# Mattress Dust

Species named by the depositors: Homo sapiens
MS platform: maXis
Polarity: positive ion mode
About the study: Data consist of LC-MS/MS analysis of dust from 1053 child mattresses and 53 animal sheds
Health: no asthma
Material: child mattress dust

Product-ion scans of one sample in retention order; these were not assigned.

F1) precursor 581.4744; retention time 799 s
peak_mz | Intensity
---: | ---:
581.474 | 100
579.461 | 3
164.919 | 1

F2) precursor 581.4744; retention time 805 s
peak_mz | Intensity
---: | ---:
581.473 | 100

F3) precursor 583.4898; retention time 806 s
peak_mz | Intensity
---: | ---:
583.489 | 100
581.474 | 33

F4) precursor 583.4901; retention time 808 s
peak_mz | Intensity
---: | ---:
583.489 | 100
581.473 | 16

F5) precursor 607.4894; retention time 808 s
peak_mz | Intensity
---: | ---:
607.489 | 100
355.072 | 5

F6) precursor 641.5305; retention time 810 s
peak_mz | Intensity
---: | ---:
641.532 | 100
283.261 | 16
639.514 | 16
311.294 | 10
638.602 | 4
284.266 | 4
312.297 | 4
639.608 | 4

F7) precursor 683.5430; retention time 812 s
peak_mz | Intensity
---: | ---:
683.545 | 100
311.293 | 8
283.265 | 5
681.558 | 4
297.278 | 4
680.549 | 3
312.299 | 3

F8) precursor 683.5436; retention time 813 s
peak_mz | Intensity
---: | ---:
683.544 | 100
283.263 | 13
311.293 | 8
297.278 | 4
681.558 | 4

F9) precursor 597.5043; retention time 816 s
peak_mz | Intensity
---: | ---:
597.505 | 100
595.489 | 41

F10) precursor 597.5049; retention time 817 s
peak_mz | Intensity
---: | ---:
597.505 | 100
595.489 | 13

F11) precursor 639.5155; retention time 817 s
peak_mz | Intensity
---: | ---:
639.516 | 100
283.262 | 17
311.292 | 13
312.296 | 6
284.266 | 4
637.524 | 2

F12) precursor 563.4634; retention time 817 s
peak_mz | Intensity
---: | ---:
563.463 | 100

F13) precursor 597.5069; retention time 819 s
peak_mz | Intensity
---: | ---:
597.507 | 100
595.491 | 16

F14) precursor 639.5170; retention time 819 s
peak_mz | Intensity
---: | ---:
639.517 | 100
311.293 | 11
283.262 | 11
284.266 | 3
312.295 | 2
636.523 | 2

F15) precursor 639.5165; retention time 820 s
peak_mz | Intensity
---: | ---:
639.515 | 100
283.262 | 24
311.294 | 17
312.297 | 9
284.266 | 8

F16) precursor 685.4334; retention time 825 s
peak_mz | Intensity
---: | ---:
685.435 | 100
311.292 | 4

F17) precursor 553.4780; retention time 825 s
peak_mz | Intensity
---: | ---:
553.479 | 100
551.464 | 5

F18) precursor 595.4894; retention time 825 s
peak_mz | Intensity
---: | ---:
595.489 | 100

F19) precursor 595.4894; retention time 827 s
peak_mz | Intensity
---: | ---:
595.489 | 100

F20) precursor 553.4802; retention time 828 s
peak_mz | Intensity
---: | ---:
553.480 | 100
551.464 | 28
551.636 | 2

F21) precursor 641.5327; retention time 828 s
peak_mz | Intensity
---: | ---:
641.532 | 100
283.263 | 13
311.293 | 7
284.264 | 4
639.518 | 4
638.613 | 2
639.609 | 2
312.298 | 2

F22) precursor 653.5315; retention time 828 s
peak_mz | Intensity
---: | ---:
653.531 | 100
297.280 | 9
311.293 | 9
283.262 | 7

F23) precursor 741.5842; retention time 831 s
peak_mz | Intensity
---: | ---:
741.584 | 100
256.235 | 4

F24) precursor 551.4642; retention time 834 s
peak_mz | Intensity
---: | ---:
551.464 | 100
550.626 | 4
551.635 | 2

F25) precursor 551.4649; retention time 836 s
peak_mz | Intensity
---: | ---:
551.464 | 100
550.622 | 2

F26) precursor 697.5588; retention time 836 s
peak_mz | Intensity
---: | ---:
697.559 | 100
311.289 | 5
309.277 | 4
695.579 | 4
694.628 | 2
310.277 | 2
312.299 | 2

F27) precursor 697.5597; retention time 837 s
peak_mz | Intensity
---: | ---:
697.560 | 100
309.279 | 3
311.296 | 2
256.235 | 2
695.576 | 2
695.483 | 2
307.264 | 1

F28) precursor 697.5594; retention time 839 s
peak_mz | Intensity
---: | ---:
697.558 | 100
311.293 | 7
309.281 | 5
695.594 | 3
310.282 | 3
695.479 | 2
695.984 | 2
228.205 | 2

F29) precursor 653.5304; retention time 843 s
peak_mz | Intensity
---: | ---:
653.530 | 100
651.556 | 2
297.277 | 2
311.294 | 2
298.279 | 1
651.455 | 1
312.294 | 1
651.948 | 1
256.235 | 1

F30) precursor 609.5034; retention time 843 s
peak_mz | Intensity
---: | ---:
609.504 | 100
283.259 | 3

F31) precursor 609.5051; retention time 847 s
peak_mz | Intensity
---: | ---:
609.504 | 100
283.260 | 2

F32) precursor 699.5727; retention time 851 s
peak_mz | Intensity
---: | ---:
699.573 | 100
307.259 | 8
697.556 | 7
696.643 | 5
311.285 | 5
